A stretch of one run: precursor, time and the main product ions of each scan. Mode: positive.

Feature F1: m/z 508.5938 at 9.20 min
<96.0885, 42.6>
<130.1208, 38.9>
<145.0992, 38.9>
<149.0316, 50.0>
<164.0786, 38.9>
<169.1214, 40.7>
<175.1262, 37.0>
<207.1046, 42.6>
<221.1145, 37.0>
<224.1286, 48.1>
<227.2291, 37.0>
<232.2135, 42.6>
<233.9043, 40.7>
<236.2272, 37.0>
<262.0829, 53.7>
<269.2492, 61.1>
<283.1753, 37.0>
<337.1008, 100.0>
<354.8298, 44.4>
<359.0182, 42.6>
<366.1587, 48.1>
<419.2626, 42.6>
<465.3819, 61.1>
<477.4067, 50.0>
<482.4246, 40.7>
<486.3236, 46.3>
<492.7862, 42.6>
<506.3869, 62.9>

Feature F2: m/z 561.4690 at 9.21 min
<83.9392, 28.2>
<123.1163, 29.6>
<133.0998, 29.6>
<208.9256, 28.2>
<223.1474, 31.0>
<239.1239, 28.2>
<249.1111, 28.2>
<252.1329, 31.0>
<253.2150, 57.7>
<255.2337, 100.0>
<262.2567, 29.6>
<263.2300, 29.6>
<265.2663, 28.2>
<269.2320, 28.2>
<280.2601, 42.2>
<297.2108, 32.4>
<298.2670, 29.6>
<325.0438, 28.2>
<337.1175, 33.8>
<345.9273, 32.4>
<369.8012, 32.4>
<377.2060, 28.2>
<492.3891, 29.6>
<522.5527, 53.5>
<544.5096, 43.6>
<547.4454, 29.6>
<549.8859, 33.8>
<559.4005, 56.3>

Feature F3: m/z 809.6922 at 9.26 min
<115.1102, 30.3>
<117.0882, 65.1>
<127.1531, 40.9>
<133.0906, 36.4>
<141.1149, 33.3>
<142.1252, 43.9>
<227.2150, 37.9>
<255.2332, 37.9>
<281.2491, 54.5>
<283.2593, 62.1>
<284.2684, 66.7>
<289.2606, 39.4>
<291.2262, 40.9>
<323.1358, 33.3>
<326.9787, 37.9>
<337.1072, 100.0>
<365.1337, 100.0>
<458.2994, 31.8>
<471.4646, 33.3>
<491.4452, 31.8>
<649.9207, 37.9>
<661.4270, 36.4>
<806.6039, 42.4>
<806.6594, 33.3>
<807.3101, 34.8>
<807.6162, 51.5>
<807.9091, 37.9>
<809.6910, 86.4>

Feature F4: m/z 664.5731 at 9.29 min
<115.1112, 52.0>
<117.0897, 28.1>
<173.1546, 100.0>
<261.2014, 19.8>
<281.2514, 24.8>
<289.2441, 20.7>
<301.2208, 19.8>
<307.7434, 23.1>
<308.2983, 20.7>
<309.2241, 19.8>
<333.6711, 23.1>
<351.2132, 20.7>
<353.0771, 28.1>
<365.1403, 30.6>
<474.5086, 21.5>
<495.2575, 33.1>
<591.6425, 22.3>
<599.4449, 24.0>
<624.6190, 26.4>
<655.9953, 77.7>
<656.4968, 47.1>
<656.9955, 68.6>
<658.4767, 28.1>
<658.9716, 66.1>
<661.4632, 28.1>
<662.4976, 29.7>
<662.5932, 28.9>

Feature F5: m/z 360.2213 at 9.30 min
<105.0328, 37.4>
<106.0366, 6.2>
<163.0755, 100.0>
<164.0810, 13.3>

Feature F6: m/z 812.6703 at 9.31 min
<115.1109, 14.3>
<116.0805, 8.1>
<173.1546, 18.4>
<215.1240, 7.8>
<249.7359, 7.2>
<269.2676, 7.8>
<303.1565, 7.5>
<337.1025, 49.9>
<338.1081, 10.3>
<365.1356, 100.0>
<366.1403, 14.3>
<367.1369, 7.2>
<373.2349, 8.7>
<387.2739, 7.5>
<499.3402, 77.9>
<500.3416, 22.4>
<501.3432, 10.6>
<524.3629, 7.8>
<648.9680, 7.8>
<781.2869, 8.1>
<801.3214, 7.5>
<801.5906, 7.5>
<809.5117, 8.7>
<809.6130, 91.0>
<809.6823, 13.4>
<810.1157, 59.8>
<810.6130, 56.1>
<811.1161, 11.8>

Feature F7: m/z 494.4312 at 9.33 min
<105.0324, 41.0>
<106.0378, 9.3>
<108.0765, 9.0>
<123.1119, 8.6>
<131.1525, 9.3>
<144.0756, 7.8>
<149.0273, 17.5>
<149.0566, 9.3>
<155.1294, 9.0>
<162.8811, 8.2>
<163.0759, 84.7>
<164.0786, 23.5>
<175.1130, 8.2>
<178.0113, 7.8>
<223.2037, 8.2>
<239.1466, 8.2>
<273.1840, 10.1>
<297.2804, 100.0>
<298.2791, 13.8>
<299.2765, 13.4>
<338.1060, 9.3>
<357.0241, 8.6>
<449.3741, 12.3>
<451.3624, 14.6>
<479.3983, 11.9>
<491.4044, 10.4>
<492.3139, 10.1>
<492.4180, 10.8>

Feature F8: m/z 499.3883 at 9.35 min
<107.9739, 60.5>
<193.1273, 57.9>
<212.2407, 60.5>
<213.2209, 52.6>
<220.1633, 50.0>
<230.7794, 63.2>
<243.9443, 57.9>
<249.7988, 52.6>
<253.2106, 52.6>
<256.2570, 52.6>
<258.2566, 50.0>
<260.9252, 97.4>
<261.1161, 52.6>
<267.1510, 50.0>
<288.1997, 55.3>
<300.2761, 50.0>
<313.2899, 50.0>
<325.3089, 50.0>
<365.1434, 52.6>
<438.3451, 52.6>
<495.4040, 50.0>
<496.3233, 50.0>
<497.3649, 100.0>
<497.3990, 60.5>

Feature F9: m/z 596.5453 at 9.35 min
<91.0574, 7.0>
<123.0799, 7.6>
<125.0968, 18.4>
<125.9363, 7.6>
<139.0712, 13.6>
<144.0923, 8.6>
<145.0988, 10.2>
<149.0932, 12.1>
<153.0930, 7.6>
<167.1182, 7.0>
<169.0826, 7.9>
<195.1018, 30.8>
<200.1449, 7.6>
<213.1173, 16.5>
<255.2252, 7.3>
<259.1695, 9.5>
<260.1746, 7.3>
<277.1784, 42.2>
<278.1842, 19.0>
<279.1851, 7.3>
<283.1587, 7.3>
<293.1849, 12.7>
<295.1903, 100.0>
<296.1933, 16.5>
<335.2202, 7.3>
<357.3322, 8.3>
<411.3618, 38.7>
<581.4197, 12.4>

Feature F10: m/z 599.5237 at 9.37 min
<95.0854, 8.4>
<105.0675, 6.1>
<107.0479, 4.4>
<121.1016, 4.4>
<131.0820, 4.6>
<139.0957, 4.8>
<145.1014, 7.6>
<147.1171, 8.6>
<159.9107, 5.7>
<183.0967, 4.6>
<195.0995, 23.6>
<196.1103, 4.8>
<203.1322, 4.9>
<231.1181, 4.6>
<259.1732, 7.8>
<277.1801, 19.0>
<278.1812, 7.4>
<295.1923, 38.4>
<296.1944, 16.9>
<299.2700, 5.7>
<317.1717, 12.2>
<321.1660, 4.6>
<357.8814, 4.8>
<365.1347, 15.0>
<411.3620, 100.0>
<412.3658, 38.2>
<413.3678, 9.1>
<566.4491, 5.1>

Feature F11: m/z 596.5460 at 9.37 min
<105.0710, 6.5>
<109.0648, 8.3>
<109.1043, 7.7>
<111.0842, 6.8>
<126.0614, 7.7>
<137.1282, 10.1>
<139.1144, 7.7>
<149.0583, 6.8>
<149.0934, 10.1>
<149.1402, 8.0>
<150.0952, 6.8>
<167.1081, 7.1>
<177.1582, 12.5>
<195.1021, 16.0>
<213.1651, 8.6>
<252.1786, 6.8>
<260.1904, 7.1>
<277.1815, 21.1>
<293.2071, 11.3>
<294.9870, 7.1>
<295.1906, 79.2>
<296.1939, 22.5>
<312.2317, 8.0>
<314.2235, 6.8>
<335.2805, 9.2>
<411.3646, 100.0>
<412.3657, 24.3>
<574.3701, 6.8>

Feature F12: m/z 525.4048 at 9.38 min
<95.0835, 16.8>
<107.9691, 16.0>
<118.9472, 19.2>
<139.1449, 18.4>
<145.1229, 17.6>
<191.1129, 16.8>
<203.1492, 16.0>
<226.9486, 17.6>
<249.1865, 17.6>
<262.9140, 16.0>
<264.2684, 16.8>
<266.2939, 23.2>
<272.2811, 16.0>
<283.1796, 17.6>
<284.2674, 16.0>
<311.1738, 16.8>
<325.2983, 27.2>
<337.1061, 32.8>
<342.3642, 17.6>
<365.1322, 20.8>
<392.8700, 18.4>
<435.1873, 16.8>
<440.8258, 17.6>
<479.4551, 17.6>
<522.5588, 100.0>
<523.2249, 16.8>
<523.4502, 25.6>
<523.5629, 95.2>

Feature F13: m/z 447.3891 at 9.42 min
<121.0282, 11.2>
<138.0586, 4.8>
<139.9151, 4.8>
<141.1627, 14.2>
<149.0229, 100.0>
<150.0250, 15.8>
<151.0298, 3.7>
<167.0329, 51.4>
<168.0397, 7.7>
<195.0608, 4.2>
<203.1433, 4.1>
<212.1624, 3.7>
<243.9473, 3.9>
<270.9569, 4.4>
<295.1369, 3.9>
<307.1910, 6.8>
<308.2075, 4.6>
<337.1093, 3.5>
<365.1334, 6.6>
<383.2500, 4.8>
<399.2086, 3.9>
<405.3540, 3.5>
<433.2032, 8.8>
<445.3035, 3.5>

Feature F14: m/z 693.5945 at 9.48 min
<115.1099, 45.3>
<117.0895, 29.2>
<121.1036, 24.5>
<142.9418, 22.6>
<153.0905, 24.5>
<173.1544, 62.3>
<193.1411, 21.7>
<255.2333, 100.0>
<263.1460, 27.4>
<298.7462, 23.6>
<349.1965, 37.7>
<353.0821, 64.1>
<379.9603, 21.7>
<381.1105, 34.9>
<382.1105, 25.5>
<415.2172, 23.6>
<420.8476, 22.6>
<451.3535, 21.7>
<684.8151, 22.6>
<685.0015, 39.6>
<685.5201, 26.4>
<686.0259, 34.0>
<689.9062, 22.6>
<689.9447, 24.5>
<690.5331, 24.5>
<691.0235, 22.6>
<691.4896, 52.8>
<691.5050, 29.2>

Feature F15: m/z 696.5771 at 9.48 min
<108.0868, 8.1>
<115.1118, 8.4>
<117.0875, 10.7>
<129.0795, 7.8>
<170.9024, 7.4>
<173.1523, 15.9>
<214.1568, 9.4>
<231.1934, 9.1>
<233.1767, 12.9>
<243.1654, 14.6>
<245.0729, 8.1>
<256.2398, 12.0>
<273.6968, 9.4>
<298.2811, 7.4>
<309.2776, 8.7>
<330.2477, 7.8>
<353.0773, 11.7>
<381.1086, 12.0>
<465.3538, 11.3>
<511.2736, 8.1>
<611.4854, 7.8>
<685.0170, 15.5>
<686.0176, 11.0>
<692.5930, 7.8>
<693.5272, 100.0>
<694.0280, 68.9>
<694.5316, 56.6>
<695.0303, 17.8>

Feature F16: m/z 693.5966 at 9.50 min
<117.0920, 55.0>
<118.0937, 36.0>
<173.1542, 100.0>
<174.1600, 43.0>
<175.1341, 39.0>
<185.1405, 28.0>
<205.1178, 26.0>
<233.1745, 42.0>
<255.2318, 54.0>
<265.9565, 40.0>
<299.2504, 34.0>
<337.1049, 39.0>
<353.0720, 40.0>
<376.3222, 28.0>
<379.2516, 26.0>
<381.1068, 59.0>
<395.2309, 28.0>
<405.3304, 25.0>
<415.2377, 26.0>
<486.5648, 30.0>
<528.7981, 26.0>
<685.0194, 89.0>
<685.5179, 57.0>
<686.5203, 42.0>
<687.4974, 44.0>
<690.5096, 44.0>
<691.0146, 45.0>
<691.4600, 30.0>

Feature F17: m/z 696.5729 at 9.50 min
<95.0835, 6.4>
<105.0675, 5.5>
<115.1118, 13.2>
<159.1372, 8.9>
<173.1559, 14.1>
<176.1368, 6.4>
<214.1570, 5.7>
<231.1925, 9.3>
<232.1862, 5.9>
<241.2020, 6.4>
<255.2306, 8.9>
<265.1691, 5.7>
<272.1947, 5.7>
<299.2401, 6.4>
<369.2509, 6.1>
<371.2441, 5.9>
<381.1168, 7.0>
<418.3145, 6.4>
<679.4500, 7.7>
<685.0177, 7.7>
<685.5166, 12.0>
<687.8681, 6.1>
<688.0104, 6.1>
<693.5312, 100.0>
<694.0310, 83.6>
<694.5303, 64.1>
<694.6129, 6.1>
<695.0304, 17.0>

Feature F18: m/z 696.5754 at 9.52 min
<80.8799, 3.7>
<115.1109, 14.3>
<117.0919, 5.5>
<173.1557, 12.8>
<231.1934, 15.1>
<232.2004, 5.0>
<255.2315, 4.1>
<271.2093, 3.8>
<272.1925, 3.7>
<289.2421, 4.0>
<309.2808, 4.5>
<310.2813, 4.9>
<381.1112, 4.0>
<413.3201, 4.4>
<425.6667, 3.8>
<429.2832, 6.7>
<596.4797, 3.8>
<601.4588, 4.6>
<685.0184, 8.3>
<685.5261, 5.5>
<686.5182, 5.0>
<687.5004, 4.6>
<693.0011, 4.8>
<693.5309, 100.0>
<693.7429, 5.0>
<694.0312, 75.6>
<694.5350, 36.2>
<695.0343, 10.6>

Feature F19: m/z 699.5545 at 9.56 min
<115.1115, 3.4>
<117.0947, 5.6>
<121.1006, 3.4>
<173.1533, 9.9>
<330.2226, 3.0>
<337.1085, 3.7>
<339.1123, 3.0>
<363.2841, 3.4>
<429.2742, 3.7>
<545.3817, 3.7>
<687.5136, 3.3>
<693.4016, 3.0>
<695.5212, 4.9>
<696.0090, 60.7>
<696.5074, 100.0>
<697.0131, 31.5>
<697.5198, 21.8>
<698.0079, 9.9>

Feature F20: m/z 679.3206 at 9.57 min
<337.1052, 53.3>
<338.1074, 6.8>
<365.1349, 100.0>
<366.1383, 23.6>
<367.1427, 8.0>

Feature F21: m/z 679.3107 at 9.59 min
<327.0755, 3.4>
<337.1060, 54.9>
<338.1061, 10.8>
<363.2520, 3.0>
<365.1351, 100.0>
<366.1391, 20.6>
<367.1421, 3.3>
<663.4535, 3.2>
<677.4946, 3.9>

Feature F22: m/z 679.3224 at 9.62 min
<173.1557, 4.7>
<192.1669, 3.0>
<214.1685, 3.3>
<225.9509, 3.0>
<269.7180, 5.6>
<281.0681, 3.0>
<327.0765, 3.9>
<337.1046, 64.8>
<338.1056, 25.2>
<365.1355, 100.0>
<366.1403, 39.0>
<367.1402, 6.0>
<383.1357, 3.6>
<439.2077, 3.5>

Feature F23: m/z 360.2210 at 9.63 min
<105.0332, 36.3>
<106.0360, 8.7>
<107.9683, 3.5>
<163.0755, 100.0>
<164.0769, 12.0>

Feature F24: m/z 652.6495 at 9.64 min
<230.9366, 3.1>
<255.2347, 4.2>
<256.2321, 3.0>
<337.1046, 100.0>
<338.1088, 26.1>
<339.1049, 5.7>
<634.5809, 5.6>
<639.5911, 3.5>

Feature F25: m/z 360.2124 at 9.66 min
<105.0337, 33.1>
<106.0370, 3.0>
<163.0755, 100.0>
<164.0789, 12.0>

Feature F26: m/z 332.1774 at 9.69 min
<105.0338, 24.8>
<136.1217, 3.4>
<149.0339, 3.1>
<149.0599, 100.0>
<150.0616, 14.0>

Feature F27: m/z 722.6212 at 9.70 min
<115.1119, 40.0>
<171.1106, 43.3>
<173.1496, 51.7>
<214.1454, 41.7>
<221.2180, 36.7>
<241.2039, 43.3>
<244.1464, 43.3>
<281.2470, 43.3>
<282.2484, 53.3>
<283.2599, 100.0>
<284.2647, 73.3>
<291.2228, 45.0>
<295.1919, 40.0>
<313.2831, 41.7>
<323.2896, 43.3>
<637.5112, 41.7>
<714.0552, 41.7>
<718.5414, 55.0>
<718.6266, 65.0>
<719.4753, 53.3>
<719.6234, 71.6>
<720.2007, 76.6>
<720.5492, 38.3>
<720.6345, 91.6>
<720.8624, 40.0>
<720.9538, 46.7>

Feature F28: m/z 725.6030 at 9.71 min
<97.0675, 8.6>
<107.9650, 7.5>
<137.1328, 8.2>
<156.9500, 7.5>
<173.1522, 7.9>
<175.9534, 7.9>
<176.1460, 8.6>
<233.1762, 8.2>
<298.7451, 9.2>
<303.2225, 7.9>
<337.1024, 20.5>
<347.2822, 8.2>
<371.2480, 8.2>
<411.2121, 8.6>
<449.2990, 8.2>
<498.3856, 8.2>
<686.4453, 8.9>
<691.0947, 7.9>
<714.0596, 11.0>
<715.5398, 13.0>
<720.8096, 8.9>
<722.2197, 8.9>
<722.5547, 100.0>
<722.6899, 10.6>
<723.0498, 81.8>
<723.1808, 7.9>
<723.5583, 41.4>
<724.0487, 30.1>

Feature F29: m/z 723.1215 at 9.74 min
<116.1161, 17.6>
<117.0910, 55.6>
<159.1347, 18.3>
<173.1539, 100.0>
<175.1342, 33.1>
<231.1973, 28.9>
<232.1941, 26.1>
<233.1728, 54.9>
<234.1842, 17.6>
<255.1649, 21.8>
<283.2621, 57.0>
<284.2668, 28.2>
<308.2637, 19.7>
<313.1995, 18.3>
<347.2712, 22.5>
<381.1064, 20.4>
<382.1046, 18.3>
<540.9195, 23.2>
<714.0345, 34.5>
<714.2038, 28.2>
<714.5438, 32.4>
<719.6184, 30.3>
<720.2134, 35.9>
<720.5560, 38.0>
<720.6395, 63.4>
<721.4759, 21.8>
<721.5408, 57.0>

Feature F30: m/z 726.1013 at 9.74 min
<99.0423, 5.8>
<101.1029, 5.5>
<117.0910, 10.3>
<173.1539, 26.6>
<212.1772, 5.5>
<231.1664, 6.7>
<231.1932, 11.7>
<232.1869, 6.0>
<238.1135, 5.8>
<243.9352, 7.4>
<269.7117, 6.2>
<313.1986, 6.2>
<337.1035, 8.4>
<371.2409, 5.8>
<685.4285, 7.0>
<714.5438, 10.3>
<715.0418, 13.0>
<717.0406, 5.5>
<717.2376, 6.0>
<722.1663, 5.5>
<722.3309, 9.6>
<722.5521, 77.0>
<723.0532, 100.0>
<723.1659, 5.8>
<723.5565, 54.2>
<724.0584, 21.8>
<724.1875, 14.4>
<724.5685, 19.7>

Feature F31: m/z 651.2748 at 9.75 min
<255.2310, 12.7>
<256.2366, 3.8>
<337.1046, 100.0>
<338.1079, 22.3>
<339.1077, 7.0>
<365.1471, 3.1>
<648.5753, 12.1>
<649.4750, 4.0>

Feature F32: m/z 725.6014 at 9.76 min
<115.1106, 6.2>
<117.0926, 5.4>
<173.1521, 10.0>
<233.1734, 4.7>
<272.1959, 3.1>
<295.1613, 3.1>
<301.7149, 4.3>
<337.1053, 3.2>
<714.0306, 4.7>
<714.5417, 6.2>
<715.0419, 3.7>
<716.5111, 3.4>
<722.0115, 3.3>
<722.2092, 4.9>
<722.4650, 3.5>
<722.5506, 88.9>
<722.8641, 3.7>
<723.0511, 100.0>
<723.5566, 52.6>
<723.6602, 3.4>
<724.0533, 16.2>

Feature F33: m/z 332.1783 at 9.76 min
<105.0343, 17.9>
<106.0363, 3.3>
<107.9671, 4.2>
<149.0600, 100.0>
<150.0619, 16.0>

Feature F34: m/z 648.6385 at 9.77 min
<95.0893, 4.4>
<107.9692, 4.8>
<159.1222, 3.6>
<191.1872, 4.2>
<243.9353, 3.6>
<255.2305, 32.5>
<256.2346, 4.0>
<261.1150, 4.0>
<280.1824, 5.0>
<282.1862, 3.6>
<291.1577, 4.4>
<309.2787, 3.4>
<322.2039, 4.0>
<323.2326, 3.6>
<334.2093, 3.6>
<337.1051, 100.0>
<338.1053, 34.0>
<365.2235, 3.8>
<377.2241, 3.6>
<396.3643, 4.2>
<409.0418, 3.6>
<577.5167, 4.6>
<597.3251, 3.8>
<612.8882, 3.6>
<631.5463, 4.0>
<645.4870, 6.9>
<645.9470, 4.6>
<646.4976, 3.8>

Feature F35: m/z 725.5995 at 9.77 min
<115.1120, 13.7>
<116.1128, 3.1>
<173.1536, 6.8>
<231.1948, 3.1>
<233.1745, 3.9>
<298.7391, 4.1>
<337.1028, 3.1>
<369.2576, 3.4>
<709.5711, 3.2>
<714.0359, 9.1>
<714.5393, 4.6>
<715.0424, 3.9>
<717.0223, 4.8>
<722.5504, 90.4>
<723.0530, 100.0>
<723.3454, 3.8>
<723.5555, 37.8>
<723.6666, 3.2>
<724.0596, 19.2>

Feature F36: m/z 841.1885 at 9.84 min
<115.1102, 13.4>
<117.0918, 13.0>
<133.0861, 11.1>
<173.1527, 15.6>
<174.1567, 14.5>
<185.1379, 9.5>
<189.0487, 8.8>
<203.1577, 8.0>
<226.9525, 12.2>
<227.2021, 8.0>
<231.1974, 10.7>
<233.1781, 8.4>
<235.1527, 10.3>
<249.8901, 9.9>
<269.2378, 8.0>
<314.2763, 11.5>
<366.1474, 9.5>
<429.2979, 8.8>
<557.4136, 8.8>
<670.9008, 9.2>
<806.8869, 9.2>
<825.4673, 10.7>
<831.6829, 9.2>
<838.6349, 66.8>
<838.7124, 10.3>
<839.1356, 100.0>
<839.5168, 10.3>
<839.6395, 59.2>

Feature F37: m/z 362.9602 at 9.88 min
<105.0339, 29.9>
<106.0378, 19.2>
<125.9453, 12.4>
<158.9628, 52.0>
<163.0754, 100.0>
<164.0797, 24.9>
<174.9369, 13.0>
<226.9499, 32.2>
<243.0910, 32.8>
<298.8379, 12.4>
<301.1591, 13.0>
<343.2036, 10.7>
<347.3082, 11.3>
<349.3120, 12.4>
<361.2394, 10.7>

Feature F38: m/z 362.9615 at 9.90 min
<105.0334, 43.7>
<106.0369, 21.0>
<158.9642, 33.6>
<163.0773, 100.0>
<164.0790, 87.4>
<165.0759, 21.9>
<226.9488, 18.5>
<235.1679, 18.5>
<259.1618, 18.5>
<279.7165, 26.0>
<316.1259, 21.9>
<324.1410, 21.9>
<332.6733, 18.5>

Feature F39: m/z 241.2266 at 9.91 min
<100.1117, 52.1>
<101.9503, 45.8>
<105.0323, 43.7>
<111.9618, 45.8>
<117.0896, 50.0>
<123.1169, 100.0>
<125.9832, 41.7>
<156.8902, 41.7>
<163.0758, 79.1>
<164.0786, 41.7>
<177.9265, 45.8>
<179.9879, 52.1>
<198.9342, 81.2>
<201.9778, 31.2>
<202.0115, 45.8>
<207.0674, 58.3>
<207.1376, 27.1>
<216.9501, 87.5>
<217.0737, 45.8>
<217.9593, 66.7>
<221.0820, 41.7>
<221.9727, 50.0>
<223.1830, 43.7>
<232.9382, 54.2>
<234.9637, 39.6>
<239.0940, 58.3>

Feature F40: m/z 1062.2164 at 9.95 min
<105.0859, 5.5>
<107.0887, 5.5>
<112.0858, 12.4>
<119.0882, 5.5>
<121.9367, 7.4>
<129.9123, 5.5>
<135.0152, 6.9>
<141.1135, 100.0>
<142.0803, 5.3>
<142.1146, 11.1>
<151.0751, 7.7>
<166.0789, 5.8>
<169.0982, 5.5>
<187.1099, 8.4>
<213.1659, 5.5>
<247.1224, 5.5>
<249.0830, 6.3>
<265.1465, 5.5>
<301.1901, 5.8>
<419.2505, 5.5>
<509.7959, 5.8>
<607.3629, 6.1>
<675.6215, 7.7>
<798.1506, 5.5>
<888.8976, 5.5>
<890.5642, 5.5>
<906.7230, 5.8>
<1032.7072, 5.5>

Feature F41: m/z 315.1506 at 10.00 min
<105.0339, 26.0>
<106.0365, 9.7>
<140.0046, 4.7>
<143.9945, 5.2>
<145.8376, 5.7>
<146.9032, 5.5>
<146.9804, 6.2>
<149.0600, 100.0>
<150.0625, 16.1>
<151.0604, 4.7>
<158.9291, 6.7>
<170.8766, 5.0>
<190.9150, 5.2>
<209.8175, 5.7>
<236.1111, 4.7>
<248.9023, 5.0>
<256.0122, 4.7>
<268.9155, 5.7>
<275.8856, 4.7>
<281.1717, 4.7>
<288.9092, 4.7>
<293.8475, 5.0>
<296.1869, 5.2>
<297.6944, 6.0>
<299.2643, 5.5>

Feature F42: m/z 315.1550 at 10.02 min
<105.0444, 17.9>
<135.0952, 3.8>
<141.0364, 3.0>
<149.0744, 100.0>
<150.0767, 19.2>
<151.0762, 4.1>
<286.0576, 3.8>

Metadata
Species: Homo sapiens
Acquired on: maXis
Preparation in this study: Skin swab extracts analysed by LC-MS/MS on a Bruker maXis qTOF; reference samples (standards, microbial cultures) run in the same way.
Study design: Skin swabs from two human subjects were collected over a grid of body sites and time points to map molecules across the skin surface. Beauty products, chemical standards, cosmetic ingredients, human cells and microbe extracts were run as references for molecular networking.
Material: skin swab
Project: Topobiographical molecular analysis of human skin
